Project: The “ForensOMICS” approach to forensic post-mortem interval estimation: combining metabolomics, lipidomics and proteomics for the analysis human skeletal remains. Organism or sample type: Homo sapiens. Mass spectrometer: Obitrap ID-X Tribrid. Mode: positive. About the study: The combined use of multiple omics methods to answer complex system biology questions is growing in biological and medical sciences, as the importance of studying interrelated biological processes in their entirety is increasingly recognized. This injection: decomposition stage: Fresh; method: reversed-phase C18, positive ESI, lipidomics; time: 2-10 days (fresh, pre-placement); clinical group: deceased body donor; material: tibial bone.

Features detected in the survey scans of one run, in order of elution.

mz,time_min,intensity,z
785.506,1.88,5.5e5,-
437.375,1.92,1.3e6,-
661.413,1.92,1.0e6,2
683.426,1.92,8.5e5,2
848.517,1.93,3.4e6,1
892.543,1.93,2.9e6,-
639.400,1.93,1.8e6,2
617.888,1.93,1.3e6,-
364.344,1.93,1.0e6,-
524.376,1.93,8.9e5,-
815.079,1.93,6.5e5,-
597.753,1.93,6.0e5,-
448.339,1.93,6.0e5,-
477.303,1.93,5.5e5,2
804.491,1.96,3.8e6,1
760.465,1.96,3.1e6,1
646.473,1.96,1.9e6,1
595.373,1.96,1.8e6,2
617.386,1.96,1.8e6,1
836.592,1.96,9.9e5,1
578.415,1.96,7.3e5,-
380.339,1.96,7.3e5,-
356.281,1.96,6.6e5,-
716.439,1.96,2.2e6,1
468.391,1.96,2.0e6,1
573.360,1.96,1.6e6,2
602.447,1.96,1.5e6,1
558.422,1.96,1.4e6,1
408.370,1.96,1.3e6,1
452.396,1.96,1.1e6,1
551.347,1.96,9.0e5,2
1128.685,1.96,5.9e5,1
1040.632,1.98,7.8e5,-
1084.659,1.98,6.9e5,1
529.334,1.99,6.9e5,2
672.413,2.00,1.7e6,1
358.297,2.00,1.4e6,-
514.396,2.00,1.1e6,1
371.165,2.00,6.3e5,-
502.350,2.00,5.9e5,2
996.607,2.02,1.3e6,1
628.386,2.02,9.3e5,1
1041.636,2.02,6.1e5,1
952.580,2.03,1.3e6,1
470.370,2.04,1.0e6,1
584.360,2.04,6.7e5,1
414.323,2.04,6.1e5,1
908.554,2.06,1.3e6,1
572.437,2.07,1.8e6,1
854.586,2.07,1.0e6,1
898.611,2.07,6.2e5,1
864.527,2.08,1.5e6,1
528.411,2.09,1.7e6,1
820.501,2.09,1.5e6,-
810.559,2.09,1.4e6,1
426.345,2.09,1.1e6,1
382.318,2.09,6.6e5,-
501.443,2.09,6.0e5,-
766.533,2.12,2.1e6,1
821.504,2.12,7.7e5,1
722.507,2.13,2.8e6,1
776.476,2.13,1.8e6,1
484.386,2.13,1.4e6,1
440.360,2.13,1.3e6,-
668.424,2.13,9.8e5,1
416.339,2.13,8.2e5,1
498.402,2.13,7.4e5,-
468.310,2.13,6.3e5,-
393.263,2.13,6.1e5,1
483.378,2.14,7.2e5,-
732.450,2.15,8.9e5,1
371.329,2.15,8.1e5,1
678.481,2.16,2.2e6,1
879.614,2.16,9.0e5,-
494.326,2.16,1.4e6,1
634.454,2.17,1.9e6,-
635.458,2.21,6.4e5,-
520.341,2.22,2.6e6,1
590.428,2.22,2.0e6,1
615.489,2.22,1.1e6,1
448.292,2.22,1.0e6,1
820.601,2.22,7.9e5,1
776.575,2.23,1.2e6,1
672.528,2.25,2.6e6,1
546.402,2.25,2.1e6,1
688.523,2.25,1.8e6,1
732.549,2.25,1.8e6,1
414.185,2.25,7.1e5,-
730.570,2.26,1.2e6,1
502.376,2.28,9.6e5,-
600.470,2.34,3.6e6,1
485.292,2.34,3.6e6,1
644.496,2.34,3.0e6,1
788.612,2.34,2.4e6,-
502.318,2.34,2.1e6,1
865.598,2.34,1.8e6,2
887.612,2.34,1.7e6,1
583.412,2.34,1.6e6,-
612.428,2.34,1.6e6,-
664.396,2.34,1.5e6,1
